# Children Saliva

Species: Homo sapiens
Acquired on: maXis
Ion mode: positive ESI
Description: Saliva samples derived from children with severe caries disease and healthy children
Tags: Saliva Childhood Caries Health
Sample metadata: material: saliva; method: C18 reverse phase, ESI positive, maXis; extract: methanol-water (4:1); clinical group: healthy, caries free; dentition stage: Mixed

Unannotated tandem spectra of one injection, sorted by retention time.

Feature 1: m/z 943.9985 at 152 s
431.0171 133
533.7594 200
544.7178 153
547.0840 221
567.8555 197
583.6757 139
613.7380 112
614.2040 197
639.8616 236
649.3973 171
660.1664 127
680.6057 215
757.3342 141
759.9617 206
769.2570 62
773.7250 32
781.7270 65
794.1445 192
835.9671 162
856.8932 307
943.9965 999

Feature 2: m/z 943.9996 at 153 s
208.0954 999
363.9183 616
522.8365 500
569.6717 446
587.2968 339
628.9193 482
644.1450 955
655.9835 500
720.0309 223
722.2524 785
760.8490 401
908.9942 535
931.7695 651

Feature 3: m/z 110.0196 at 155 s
87.0042 739
90.0626 151
110.0176 999

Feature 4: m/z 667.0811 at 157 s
212.9189 91
214.9760 162
228.9072 69
232.9184 121
248.9763 176
264.9275 28
331.0079 83
332.9321 128
349.9550 117
357.0726 119
413.9848 173
416.8201 97
438.2014 64
471.9070 86
489.0845 79
497.9597 91
519.9957 145
539.1153 76
539.9964 107
560.0099 79
578.4902 88
616.2044 138
621.9613 174
622.0341 999
623.0334 266
632.1112 91
647.2471 117

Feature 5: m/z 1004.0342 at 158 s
469.9850 225
698.8419 156
703.8404 96
792.4978 131
813.9600 237
830.7985 134
873.9850 126
882.4979 55
894.1876 121
894.9832 169
943.9962 999
944.1601 103
945.0005 441

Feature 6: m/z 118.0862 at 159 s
117.0747 35
118.0616 136
118.0844 999
118.1130 123

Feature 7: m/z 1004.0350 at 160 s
226.1031 78
341.9109 93
493.8318 137
493.8880 29
606.9313 104
622.0392 85
659.9882 78
665.8890 63
693.9575 99
715.7408 72
722.2989 192
736.0280 140
758.1435 117
811.5141 68
846.5145 37
896.8858 59
902.8087 21
944.0001 999
944.0611 50
944.9990 116
947.0020 86
950.1128 44
951.6467 81

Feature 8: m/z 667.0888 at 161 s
227.9545 59
228.9099 70
229.9213 64
283.0602 67
287.9750 79
292.9231 93
317.0701 111
331.9546 64
351.9597 72
382.2679 149
401.0070 72
413.9708 43
415.9557 71
476.0002 62
491.4098 113
539.9871 54
589.1960 42
614.0583 103
616.9736 102
618.5484 111
622.0359 999
622.8865 52
623.0280 238
624.0851 26
644.7013 83

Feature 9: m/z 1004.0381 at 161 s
206.0849 122
327.0861 57
461.9543 63
784.5847 86
851.7286 92
887.5366 72
893.7120 65
929.9272 84
942.8457 153
943.0571 126
943.9833 999
944.0494 92
944.9775 111
945.0347 120
947.0307 72
961.9343 40
985.0393 78

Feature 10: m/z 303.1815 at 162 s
151.0741 111
156.9905 52
163.0656 48
165.0873 533
166.0980 87
171.1053 58
177.9277 48
181.0797 24
189.0619 42
195.0988 999
196.0407 20
209.1103 71
213.0744 62
217.9588 76
225.0073 59
228.0124 85
241.1081 37
241.1368 98
257.1412 81
263.0323 90
271.1550 228
273.0236 58
296.0411 92

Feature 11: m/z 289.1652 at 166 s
138.0781 304
151.0693 446
165.0876 453
181.0780 149
193.1027 246
195.1032 999
202.1035 265
204.9492 262
208.1381 87
220.0819 197
227.1347 301
228.1251 204
239.1224 327
257.1339 546
270.7426 42
271.1489 249

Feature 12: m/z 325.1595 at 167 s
128.1495 810
161.1161 578
198.9005 999
216.9762 621
285.1869 957
288.0415 536
301.8665 515

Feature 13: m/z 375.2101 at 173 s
131.0720 155
140.0685 136
163.0725 582
165.0911 215
177.0864 131
207.1035 199
220.0777 168
235.0999 139
236.1077 144
239.1192 729
240.1271 131
267.1332 999
268.1343 559
271.1525 291
272.1316 150
273.1742 139
283.1505 742
285.1438 435
287.1430 212
296.0471 205
300.1531 110
311.1541 522
314.1612 551
315.1618 181
343.1844 627
344.1956 170
354.2134 147
361.1962 837

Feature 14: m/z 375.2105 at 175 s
163.0715 605
165.0880 148
177.0875 707
195.0989 635
206.1019 82
207.0974 501
208.0958 88
223.1030 104
235.1090 102
236.0957 72
238.1112 247
239.1260 661
267.1300 999
267.3078 101
268.1358 127
271.1562 190
272.1734 80
279.1332 67
283.1477 612
285.1385 386
286.1418 160
311.1494 200
313.1786 86
314.1555 328
322.1247 115
343.1835 746
344.1830 71
361.1947 317

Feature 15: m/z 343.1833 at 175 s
83.0234 410
163.0715 519
164.0570 345
165.0814 358
166.9468 275
178.0975 428
194.9827 148
205.0699 423
207.1031 454
208.0928 305
226.1074 366
238.1020 209
240.0581 135
240.8450 118
259.0221 113
267.1270 999
268.1437 319
279.1283 135
282.0215 380
282.1317 358
283.1498 816
284.1320 209
285.1378 100
301.0734 236
301.2115 96
301.2963 52
341.1881 375

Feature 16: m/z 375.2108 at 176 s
163.0714 182
165.0869 317
177.0889 134
195.0989 263
196.0977 106
201.9846 89
206.0768 75
207.0755 67
207.0963 140
223.1072 112
238.0960 73
239.1250 170
246.8639 89
259.9802 72
267.1317 999
272.1605 70
275.8250 80
283.1453 165
290.8663 72
306.9034 104
311.1579 351
313.1739 196
314.1577 164
315.8047 65
343.1830 608
344.1960 68
355.2407 70
361.1941 526

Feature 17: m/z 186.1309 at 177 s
99.0647 206
107.0544 216
142.9993 252
145.1022 405
145.9235 289
163.1082 896
164.1155 345
164.1826 40
168.0995 146
181.1272 219
182.9555 329
186.1295 999

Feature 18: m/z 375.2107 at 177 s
151.0727 45
163.0721 569
165.0856 131
177.0878 124
195.0973 113
206.0806 80
207.0982 217
208.0988 49
235.1008 45
237.1202 85
239.1214 153
267.1310 879
267.1909 63
268.1307 96
271.1530 113
279.1258 95
282.1293 174
283.1523 201
284.1463 46
285.1370 202
286.1292 38
311.1543 309
311.2091 34
314.1578 223
343.1833 999
344.1841 76
361.1920 290
362.2002 76

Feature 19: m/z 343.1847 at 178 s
88.0781 194
151.0746 156
163.0740 621
164.0677 148
165.0903 430
177.0875 361
195.0944 115
206.0785 196
207.0982 384
208.1010 141
235.1069 142
237.1173 86
238.1040 222
247.0996 93
255.1457 84
267.1294 999
271.1459 106
279.1381 86
282.1293 81
283.1480 390
311.1791 75
314.1523 99
315.1663 84
341.2681 112

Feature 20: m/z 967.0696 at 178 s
225.1097 32
250.9147 35
259.9348 39
320.9629 38
334.9581 33
391.9328 29
403.9624 37
433.9552 39
451.9713 30
452.9238 43
453.9548 27
530.9301 27
565.9511 45
566.9095 26
570.9535 28
625.3540 39
654.0292 25
661.8928 29
677.9883 51
679.0192 27
710.6081 39
724.1192 43
789.9821 115
832.7724 31
921.9232 41
922.0053 999
923.0054 272
923.9982 62

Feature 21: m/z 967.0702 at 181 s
299.9698 24
319.9275 33
340.8177 21
355.1743 32
401.9341 24
453.9316 30
464.7654 48
483.9591 22
582.0023 24
611.8475 36
655.9653 26
677.9756 61
678.2854 67
685.4328 30
706.0368 32
743.9310 21
769.9715 24
789.9233 22
789.9779 51
808.0200 33
843.2767 24
921.5435 21
921.9335 55
922.0121 999
922.1857 21
923.0302 170
924.0234 112
925.0236 21

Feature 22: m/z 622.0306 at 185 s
201.9682 22
214.9941 35
227.9052 27
229.9195 44
245.9409 24
245.9751 35
248.9096 27
265.2149 28
266.9239 43
269.9315 28
287.9462 46
288.9328 34
289.9575 33
292.9077 23
331.9231 36
331.9561 54
351.9522 24
356.9478 29
393.9597 28
401.1885 22
455.9871 32
494.1469 24
504.0547 34
540.0054 101
541.0112 45
546.0281 25
618.9447 27
622.0259 999

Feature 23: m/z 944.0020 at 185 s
215.0906 142
570.8090 170
572.6973 69
585.9631 126
587.8533 31
606.1801 113
656.7234 138
688.9828 84
732.9348 134
797.9669 67
808.4447 140
837.6126 46
857.8604 209
899.9426 105
944.0009 999

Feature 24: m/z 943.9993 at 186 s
416.8548 101
423.2257 40
432.8828 74
436.7859 119
445.1501 96
503.0761 155
515.7920 112
517.7881 116
628.7806 134
677.9717 130
700.9637 186
708.6133 58
712.6622 63
714.9006 110
718.7657 193
741.5253 146
747.9818 114
768.0228 152
768.7634 112
838.9921 87
877.8411 45
943.9863 999

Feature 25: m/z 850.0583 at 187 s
257.9483 228
274.9769 222
296.1058 171
304.9194 280
403.1154 238
404.8282 186
426.1725 134
432.0615 122
432.6723 107
436.4833 198
451.9476 161
483.3348 131
524.8753 152
543.9907 210
635.7367 295
675.9982 149
705.0108 119
728.8701 301
755.0771 213
755.4453 104
767.7305 70
773.8841 158
807.8851 286
807.9979 999
808.1930 64
809.0181 107
810.6135 82
815.1492 222

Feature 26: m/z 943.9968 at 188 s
254.2154 165
401.0568 280
469.8210 141
537.8990 118
552.9213 136
582.9419 87
598.7967 156
639.8864 121
660.9659 167
675.8518 185
725.0007 165
726.7367 72
756.7010 136
778.2852 147
822.7509 61
830.8440 66
861.0358 113
878.2688 115
934.0004 52
943.9877 999

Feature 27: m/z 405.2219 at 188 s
90.9772 238
163.0735 545
177.0907 831
184.8313 290
195.0997 566
196.0993 293
197.1073 367
207.1037 500
223.0608 217
237.0636 220
238.1029 217
245.0036 238
255.1281 203
267.1373 999
269.1094 332
284.1432 342
285.1470 433
293.8080 213
294.9223 196
309.0665 245
311.1566 290
312.1511 192
326.1812 248
330.1891 332
343.2045 293
362.1929 251
363.2076 255
387.0575 217

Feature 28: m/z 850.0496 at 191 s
175.9847 163
246.8858 245
277.1805 160
309.1442 148
318.9338 208
328.9695 184
329.1920 175
359.9446 115
391.8752 232
519.4637 178
521.6927 169
523.9441 121
543.9722 157
576.9297 166
590.8624 187
611.9613 181
616.9601 157
630.9470 193
635.9590 136
675.9788 371
696.1713 232
753.4195 214
753.8093 81
773.1920 66
775.1111 196
807.9930 999
809.0095 229
822.9623 91

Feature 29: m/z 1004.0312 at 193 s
153.0616 140
219.1024 140
280.9014 164
343.0241 90
366.9911 110
465.8706 133
467.9182 122
556.2758 130
600.7162 79
674.7355 101
690.6773 122
702.9179 63
715.0122 119
783.5208 99
785.9808 108
837.1527 85
894.8792 106
918.6560 122
926.4325 83
944.0124 999
944.9973 322
945.0691 135
947.1202 27
987.6148 110
1001.5154 70

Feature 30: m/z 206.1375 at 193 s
141.9687 308
143.9994 330
186.9556 254
188.1262 312
206.1367 999

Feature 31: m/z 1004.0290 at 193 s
228.1259 155
273.1162 131
406.8699 60
524.7065 73
587.9522 110
617.9357 48
622.7060 80
643.9933 117
657.0055 46
692.6415 67
721.8358 57
761.9590 53
826.9017 97
828.2906 108
828.7904 54
836.7607 75
907.3421 53
922.6177 48
943.5367 65
943.9937 999
944.2684 48
944.9549 84
945.0103 238
946.0264 91
951.2146 75

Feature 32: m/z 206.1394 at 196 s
158.1111 177
164.9513 243
188.1256 494
206.1423 999

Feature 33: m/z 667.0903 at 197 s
190.9433 65
237.1136 64
269.9726 127
278.9066 67
325.2663 46
351.2084 72
353.1666 70
353.9036 72
393.9754 59
396.0007 43
427.1740 80
434.8170 82
460.0374 49
478.1392 46
519.9966 65
539.9682 121
553.8817 52
553.9442 95
571.2299 65
580.8386 75
590.2823 49
603.1398 62
617.8118 70
622.0292 999
623.0303 98
623.9239 89
624.0280 48
631.2702 108

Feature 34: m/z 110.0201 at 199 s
89.5061 407
96.0092 152
98.3694 101
98.5108 999
98.5599 103
98.6519 82
98.6687 129
99.0126 149

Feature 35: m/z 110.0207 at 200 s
96.7193 55
98.5117 999
110.0189 338

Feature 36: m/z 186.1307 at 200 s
97.0981 164
127.0718 196
127.0915 283
145.1227 109
161.9703 166
163.1155 999
163.9364 190
164.1087 125
181.9499 148

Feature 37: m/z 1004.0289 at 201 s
215.1077 115
295.1532 66
342.0721 133
554.9955 102
564.1537 131
584.9122 113
610.8555 84
637.9518 91
658.0746 62
686.9724 57
699.2279 113
730.5941 110
733.5318 177
744.9479 71
788.7985 68
807.9949 133
859.5767 90
862.9572 148
879.4506 131
881.9605 84
935.6896 93
943.9955 999
944.9645 80
945.0291 146
945.5250 106
954.3828 77
985.0491 90
992.4175 73

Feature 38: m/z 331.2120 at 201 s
151.0913 29
163.0726 999
165.0854 25
177.0871 330
195.1033 208
196.0994 57
207.1034 253
209.1202 77
225.1110 781
232.0732 133
239.1253 471
283.1354 95
285.0970 107
288.0963 97
290.2063 76
293.1411 50
298.2212 42
301.1657 794
331.2096 370

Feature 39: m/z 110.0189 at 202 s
86.0058 710
87.0041 464
99.0141 999
100.1132 186

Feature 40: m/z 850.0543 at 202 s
191.1092 222
228.1223 153
306.8862 141
333.0602 245
334.0703 254
348.9682 110
353.1468 167
361.2420 110
383.0974 127
424.9895 118
434.9709 121
465.6627 182
480.9409 185
481.9278 130
510.9719 136
530.6874 133
563.7211 92
564.9819 208
566.1601 185
605.8660 110
655.9788 162
674.8254 179
750.0933 153
770.0476 219
789.9717 139
808.0195 999
808.9907 416
850.0608 147

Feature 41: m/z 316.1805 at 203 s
163.0721 999
163.9000 20
164.0759 81
170.9997 14
173.1789 18
177.0852 54
178.0881 36
207.0849 45
208.1047 35
209.1099 19
216.0448 54
239.1256 665
240.1254 142
248.0968 36
256.0665 38
273.8797 27
275.9489 18
281.1983 15
283.1507 25
286.0527 22
292.0591 32
293.0497 36

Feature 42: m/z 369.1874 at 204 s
171.0815 258
238.8928 262
245.0926 176
255.0051 48
281.9708 307
300.0947 179
309.2303 176
337.1667 217
367.2041 176
369.1917 999

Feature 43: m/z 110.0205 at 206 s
82.9973 999
87.0022 131

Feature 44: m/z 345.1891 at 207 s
114.0625 69
163.0726 614
164.0760 76
177.0888 819
177.1539 59
194.0842 78
207.0977 999
207.1345 67
207.8564 13
208.0980 94
217.9578 60
228.1210 74
239.1281 394
240.0362 15
241.9658 43
267.9916 40
269.1530 67
269.9861 82
274.0988 59
281.0575 65
283.1495 109
284.1570 120
305.9669 96
310.2064 39

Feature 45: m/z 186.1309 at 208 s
97.0449 103
102.0369 524
108.0496 170
114.9811 445
122.9922 506
127.0907 432
145.0730 128
145.1049 999
146.1087 402
163.1098 901
164.1199 700

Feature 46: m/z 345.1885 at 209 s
162.8647 236
163.0707 999
163.1584 114
177.0846 630
178.0867 198
193.1181 223
207.1046 470
213.1129 263
239.1210 133
269.1375 334
303.0211 190
315.1863 201
318.8730 62
326.0803 201
345.1885 163

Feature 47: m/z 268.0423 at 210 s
154.9953 105
268.0411 999

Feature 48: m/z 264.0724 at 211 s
104.0638 36
162.0898 108
165.0891 31
167.0150 453
168.0180 112
169.0084 44
179.2046 32
184.0406 119
187.0209 37
190.0948 21
219.0888 38
223.0900 28
226.0517 259
226.1248 11
227.0605 54
228.0568 35
244.0671 235
246.0617 999
247.0648 67
248.0539 68
248.1160 29
262.0824 47
264.0694 103

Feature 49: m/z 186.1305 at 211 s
111.0794 75
114.9700 87
125.0021 106
127.0912 70
128.9501 73
141.0888 75
145.1070 274
145.9532 88
146.1026 69
163.1146 999
181.1220 44
184.1003 60

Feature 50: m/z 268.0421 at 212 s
111.1181 92
180.1726 91
246.0648 145
251.1868 97
268.0400 999

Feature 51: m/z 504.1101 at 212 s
123.0764 97
169.9626 111
243.9996 94
255.1148 101
259.0592 999
259.9988 54
260.9971 144
261.8436 49
268.0440 284
268.1118 106
269.0446 168
270.0396 131
270.1731 118
283.1548 111
300.0618 124
300.0956 102
319.9671 40
320.1390 96
348.0673 171
402.9852 62
419.0316 99
421.4708 92
432.1315 87
444.2492 57
452.1700 45
458.0143 81
466.9272 141
468.3241 76
